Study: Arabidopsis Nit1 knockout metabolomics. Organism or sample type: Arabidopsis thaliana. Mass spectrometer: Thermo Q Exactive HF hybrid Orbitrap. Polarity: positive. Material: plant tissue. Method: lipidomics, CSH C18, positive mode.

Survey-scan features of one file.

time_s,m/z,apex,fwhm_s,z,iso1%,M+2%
189,788.544,6.3e5,3,1,54,-
189,770.533,5.9e5,2,1,36,-
189,819.597,4.3e6,3,1,54,15
189,437.267,3.7e6,3,1,21,4
189,163.133,1.5e6,34,-,-,-
189,708.519,1.4e6,2,1,33,-
189,1071.903,1.0e6,2,3,101,-
189,265.253,4.6e5,3,-,-,-
190,826.560,4.1e6,2,1,54,14
190,783.466,1.4e6,2,1,46,-
190,485.361,7.6e5,2,1,28,-
190,786.529,5.1e5,3,-,-,-
190,479.353,4.6e5,2,-,-,-
190,778.510,4.4e5,2,-,-,-
190,444.369,3.3e6,3,1,33,11
190,1148.672,2.1e6,2,3,218,-
190,463.379,4.4e5,3,-,-,-
191,159.030,8.3e5,37,-,-,-
191,844.498,7.5e5,2,1,33,-
191,567.442,5.8e5,2,-,-,-
191,233.112,5.5e5,11,-,-,-
191,428.789,4.8e5,3,2,70,-
191,852.576,4.0e6,2,1,46,12
191,141.001,3.6e6,24,-,-,-
191,1020.778,3.5e6,3,1,54,18
191,826.521,1.6e6,3,1,40,-
191,822.566,1.1e6,4,1,53,-
191,426.791,5.4e5,2,-,-,-
192,600.418,3.8e6,5,-,-,-
192,523.361,1.3e6,2,1,39,-
192,359.316,1.1e6,3,-,-,-
192,872.565,7.1e5,2,1,52,-
192,518.406,6.5e5,3,-,-,-
192,491.352,5.8e5,2,1,42,-
192,341.305,5.4e5,2,-,-,-
192,741.456,4.9e5,2,-,-,-
192,803.493,4.6e5,2,-,-,-
192,788.500,4.6e5,3,1,18,-
192,828.494,2.2e6,2,1,55,-
192,919.163,1.9e6,2,2,75,-
192,150.353,7.8e5,3,-,-,-
192,833.449,6.0e5,2,1,55,-
192,481.387,5.9e5,2,-,-,-
192,150.357,5.0e5,3,-,-,-
192,855.431,4.6e5,2,-,-,-
193,796.550,4.4e6,4,1,49,-
193,310.311,2.6e6,3,1,19,-
193,784.513,8.1e5,2,-,-,-
193,666.471,3.3e6,2,1,35,-
193,301.141,2.2e6,4,1,20,-
193,780.526,1.9e6,4,1,46,16
193,413.267,1.5e6,4,1,28,-
193,722.476,1.0e6,2,1,44,-
193,688.453,1.0e6,2,-,-,-
193,436.342,9.2e5,4,-,-,-
193,818.531,6.9e5,3,1,46,-
193,366.264,6.2e5,25,1,32,-
194,830.555,1.9e6,3,1,49,16
194,975.566,7.0e5,4,1,54,-
194,410.778,6.6e5,5,2,51,-
194,754.466,4.9e5,3,-,-,-
194,565.405,4.7e5,4,-,-,-
194,898.581,4.4e5,3,1,53,-
194,214.080,1.3e6,12,-,-,-
194,214.102,1.3e6,62,-,-,-
194,214.074,6.9e5,3,-,-,-
194,441.797,6.5e5,4,2,56,-
195,181.122,1.3e6,8,-,-,-
195,806.457,9.8e5,3,-,-,-
195,433.799,5.2e5,4,2,64,-
195,812.545,3.4e6,4,1,34,-
195,1071.569,3.0e6,2,3,188,-
195,814.517,2.7e6,4,1,28,-
195,1077.578,1.2e6,2,-,-,-
195,527.337,9.4e5,3,1,50,-
195,190.620,8.5e5,2,-,-,-
195,1077.913,7.9e5,2,3,103,-
195,190.625,5.5e5,2,-,-,-
195,794.534,4.2e6,3,1,56,-
195,810.528,3.3e6,2,1,49,-
195,848.581,1.8e6,6,-,-,-
195,820.549,1.3e6,8,1,60,-
195,298.311,1.0e6,2,-,-,-
195,792.518,6.2e5,3,-,-,-
195,786.528,5.7e5,2,1,32,-
195,842.561,5.2e5,1,-,-,-
196,267.269,4.5e6,2,1,23,-
196,489.313,1.6e6,2,1,32,-
196,285.279,9.3e5,2,-,-,-
196,506.339,6.8e5,2,-,-,-
196,801.577,4.6e5,3,1,49,-
196,1078.820,4.3e6,3,1,76,24
196,611.467,3.2e6,3,1,42,10
196,808.557,2.8e6,3,1,58,14
196,829.509,2.6e6,3,1,53,-
196,660.461,2.5e6,2,1,39,-
196,557.443,2.3e6,2,2,57,-
196,599.411,1.7e6,3,-,-,-
196,773.519,1.6e6,3,1,50,-
196,736.598,9.6e5,2,2,81,-
196,770.497,8.1e5,2,1,46,-
196,413.342,6.4e5,2,-,-,-
196,249.258,5.4e5,2,-,-,-
196,511.295,5.4e5,2,-,-,-
196,150.354,5.3e5,3,-,-,-
196,754.502,5.0e5,3,-,-,-
196,822.526,4.8e5,2,-,-,-
197,806.535,4.3e6,2,1,42,-
197,776.509,3.1e6,2,1,41,18
197,682.467,2.9e6,2,1,39,-
197,856.571,2.6e6,3,1,64,-
197,365.324,1.9e6,3,1,23,-
197,623.408,1.8e6,2,1,48,-
197,140.068,1.4e6,3,-,-,-
197,772.512,1.3e6,2,-,-,-
197,856.533,1.3e6,2,1,32,-
197,849.584,9.1e5,6,-,-,-
197,694.466,8.5e5,2,-,-,-
197,425.342,8.2e5,2,-,-,-
197,970.611,7.5e5,3,1,61,-
197,607.421,6.5e5,2,-,-,-
197,752.486,5.6e5,2,-,-,-
197,129.102,4.7e5,29,-,-,-
197,747.593,4.4e5,3,-,-,-
197,549.320,4.2e5,3,-,-,-
197,629.403,4.7e6,2,1,38,-
197,790.558,1.2e6,2,-,-,-
197,156.113,1.0e6,85,-,-,-
197,335.259,1.0e6,2,-,-,-
197,304.264,7.4e5,2,-,-,-
197,770.535,5.8e5,4,1,46,-
197,900.597,5.3e5,3,-,-,-
198,828.576,1.5e6,2,1,52,12
198,758.473,1.3e6,2,1,72,-
198,744.519,7.5e5,2,-,-,-
198,420.290,5.6e5,4,-,-,-
198,810.490,5.1e5,2,-,-,-
198,811.497,4.1e6,2,-,-,-
198,798.566,2.5e6,2,1,51,13
198,567.420,2.3e6,2,1,45,14
198,787.495,1.4e6,3,-,-,-
198,449.286,8.1e5,2,-,-,-
198,804.540,4.8e5,2,-,-,-
198,336.326,1.6e6,2,1,21,-
198,366.264,9.3e5,9,1,22,-
198,262.253,8.4e5,2,-,-,-
198,1066.904,7.2e5,2,-,-,-
198,1067.240,6.6e5,2,-,-,-
198,256.228,4.7e5,2,-,-,-
198,568.380,4.6e5,3,-,-,-
199,624.447,6.5e5,2,1,33,-
200,441.797,7.2e5,3,2,56,-
200,628.195,2.7e6,2,1,58,40
200,882.587,2.3e6,3,1,56,15
200,1136.862,2.3e6,3,1,65,24
200,788.544,1.4e6,2,-,-,-
200,730.467,1.4e6,2,1,42,10
200,815.527,9.8e5,3,1,45,-
200,607.421,8.3e5,2,1,37,-
200,425.342,7.0e5,2,-,-,-
200,228.105,5.1e5,35,-,-,-
201,141.001,3.7e6,11,1,7,5
201,826.524,1.0e6,3,1,54,16
201,214.099,9.2e5,12,-,-,-
201,214.074,4.8e5,8,-,-,-
201,394.295,2.0e6,2,1,25,-
201,413.342,1.5e6,2,1,26,-
201,399.251,8.6e5,2,1,23,-
202,479.353,3.7e6,2,1,33,6
202,519.345,1.3e6,2,1,29,-
202,312.326,9.9e5,2,-,-,-
202,419.331,5.4e5,2,-,-,-
202,301.141,4.5e6,7,1,18,2
202,324.217,1.9e6,8,1,21,-
202,401.342,1.2e6,2,1,32,-
202,1007.556,8.6e5,2,1,58,-
202,698.543,8.1e5,2,-,-,-
202,159.011,5.6e5,31,-,-,-
202,258.098,5.5e5,35,-,-,-
203,615.426,4.6e5,2,1,34,-
203,654.516,7.7e5,2,1,49,-
203,427.799,1.3e6,2,2,51,-
203,686.477,9.3e5,3,1,49,14
203,396.348,9.1e5,3,1,28,-
203,420.773,4.3e5,4,2,59,-
204,798.565,2.3e6,4,-,-,-
204,876.574,8.6e5,2,1,61,19
204,610.489,7.1e5,2,1,45,-
204,820.548,5.3e5,4,1,63,-
204,836.581,5.1e5,3,1,48,-
204,840.540,2.0e6,4,1,47,11
204,814.560,1.7e6,3,1,49,12
204,1194.904,1.3e6,3,1,63,22
204,826.524,9.9e5,2,1,45,-
204,765.456,9.1e5,3,1,45,7
204,746.498,5.6e5,1,-,-,-
204,256.227,5.2e5,2,-,-,-
205,846.514,7.0e5,2,1,47,-
205,776.508,6.6e5,2,-,-,-
205,569.458,4.7e5,2,-,-,-
